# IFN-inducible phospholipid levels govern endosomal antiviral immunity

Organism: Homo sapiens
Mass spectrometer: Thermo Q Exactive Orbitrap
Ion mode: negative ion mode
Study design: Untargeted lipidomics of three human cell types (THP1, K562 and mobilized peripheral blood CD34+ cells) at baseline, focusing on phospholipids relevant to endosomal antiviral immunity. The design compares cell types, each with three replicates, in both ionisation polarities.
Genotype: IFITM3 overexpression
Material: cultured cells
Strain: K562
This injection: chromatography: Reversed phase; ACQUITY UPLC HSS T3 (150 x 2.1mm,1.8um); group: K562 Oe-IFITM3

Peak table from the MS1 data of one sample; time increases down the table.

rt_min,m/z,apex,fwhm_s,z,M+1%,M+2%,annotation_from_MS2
11.94,848.652,1.1e5,57,-,-,-,
11.94,497.170,8.9e4,278,-,-,-,
11.94,313.166,7.2e4,282,-,-,-,
11.94,150.067,6.1e4,42,-,-,-,
11.94,697.442,5.1e4,235,-,-,-,
11.94,861.644,5.0e4,78,-,-,-,
11.94,153.103,4.5e4,42,-,-,-,
11.94,283.193,3.8e4,298,-,-,-,
11.97,245.896,2.5e5,112,-,-,-,
11.97,845.681,1.5e5,49,-,-,-,
11.97,298.158,1.0e5,294,-,-,-,
11.97,244.898,5.0e4,169,-,-,-,
12.01,641.379,6.1e4,169,1,50,-,
12.04,849.652,6.3e4,76,-,-,-,
12.04,180.033,5.6e4,280,-,-,-,
12.06,742.579,5.7e4,50,1,42,-,
12.06,509.354,4.4e4,176,-,-,-,
12.11,439.381,1.3e5,7,1,29,-,
12.11,860.642,8.5e4,80,-,-,-,
12.11,745.487,6.9e4,21,1,61,-,
12.11,759.503,6.1e4,14,-,-,-,
12.13,341.197,5.0e4,285,-,-,-,
12.13,977.770,4.1e4,6,-,-,-,
12.15,876.674,4.3e4,87,-,-,-,
12.15,637.420,3.8e4,216,-,-,-,
12.18,774.605,8.0e4,34,1,45,-,
12.18,507.376,4.3e4,136,-,-,-,
12.18,247.893,4.1e4,108,-,-,-,
12.22,701.419,6.2e4,249,-,-,-,
12.25,844.650,4.3e4,94,-,-,-,
12.27,806.631,8.6e4,233,-,-,-,
12.27,683.426,7.9e4,254,-,-,-,
12.34,862.658,6.3e4,69,1,52,20,PC 38:0; C46H92NO8P [M+HCOO]-
12.36,339.328,2.1e5,7,1,23,-,
12.50,805.625,1.0e5,316,-,-,-,
12.53,396.148,9.5e4,298,-,-,-,
12.53,877.668,4.4e4,194,-,-,-,
12.53,382.132,3.9e4,263,-,-,-,
12.57,209.067,6.0e4,340,-,-,-,
12.60,255.074,6.8e4,285,-,-,-,
12.64,369.161,9.3e4,340,-,-,-,
12.64,401.132,4.7e4,379,-,-,-,
12.64,684.428,4.4e4,243,-,-,-,
12.71,919.714,5.2e4,221,-,-,-,
12.71,824.620,3.9e4,225,-,-,-,
12.74,453.397,9.8e4,7,1,31,-,
12.90,747.570,9.6e4,22,1,42,12,
12.90,353.344,9.1e4,7,-,-,-,
12.90,761.586,4.9e4,22,1,30,-,
12.92,709.613,5.3e5,11,1,47,11,
12.92,692.623,4.0e5,11,1,51,12,
12.92,706.639,1.8e5,11,1,53,14,
12.92,730.651,5.3e4,11,1,54,-,
12.95,682.594,8.6e4,11,-,-,-,
13.02,856.692,8.3e5,13,1,52,-,C49H94NO10-
13.02,870.708,5.9e5,13,1,55,16,C50H96NO10-
13.04,873.681,4.5e5,13,1,47,16,
13.04,846.662,1.6e5,13,1,54,-,
13.04,810.686,9.4e4,13,1,55,16,
13.04,938.696,8.8e4,13,1,61,23,
13.04,924.680,4.6e4,13,1,64,-,C50H95NNaO12-
13.06,667.518,5.7e4,8,1,42,-,
13.11,467.412,4.2e4,8,-,-,-,
13.18,802.564,6.3e4,46,-,-,-,
13.20,656.578,4.4e4,14,1,52,36,
13.23,683.597,2.9e5,14,1,43,10,
13.23,666.607,2.1e5,11,1,49,12,
13.23,680.623,9.5e4,13,1,51,13,
13.23,197.852,6.2e4,159,-,-,-,
13.25,857.679,1.1e5,39,-,-,-,SM 42:2;O2; C47H93N2O6P [M+HCOO]-
13.27,748.531,5.2e4,34,1,42,-,
13.30,1423.972,8.0e4,31,1,101,41,
13.32,172.830,7.0e4,144,-,-,-,
13.32,195.855,5.6e4,148,-,-,-,
13.34,170.833,1.3e5,165,-,-,-,
13.34,822.617,1.1e5,246,-,-,-,
13.34,681.535,4.1e4,10,1,46,-,
13.46,168.836,8.1e4,175,-,-,-,
13.48,709.613,1.4e5,22,1,48,12,
13.48,1449.987,1.2e5,33,1,86,45,
13.48,692.623,1.1e5,22,1,44,14,
13.48,706.639,5.3e4,22,1,52,-,
13.50,367.360,3.6e5,8,1,28,-,
13.53,846.685,4.2e4,60,-,-,-,
13.57,756.595,1.4e5,52,-,-,-,
13.69,757.598,7.6e4,49,1,33,-,
13.69,766.544,5.5e4,15,1,47,21,
13.76,782.611,4.2e4,60,1,52,-,
13.88,481.428,6.8e4,8,1,33,-,
13.95,381.375,1.0e5,8,1,24,-,
14.04,742.543,7.0e4,26,-,-,-,
14.06,424.179,6.2e4,294,-,-,-,
14.06,695.550,5.1e4,8,1,46,-,
14.06,716.527,4.4e4,20,1,48,-,
14.18,410.163,8.2e4,294,-,-,-,
14.20,598.519,5.7e4,6,1,42,-,
14.20,581.529,5.2e4,6,1,36,-,
14.27,269.089,6.5e4,319,-,-,-,
14.27,780.568,4.4e4,247,-,-,-,
14.34,168.989,4.9e4,374,-,-,-,
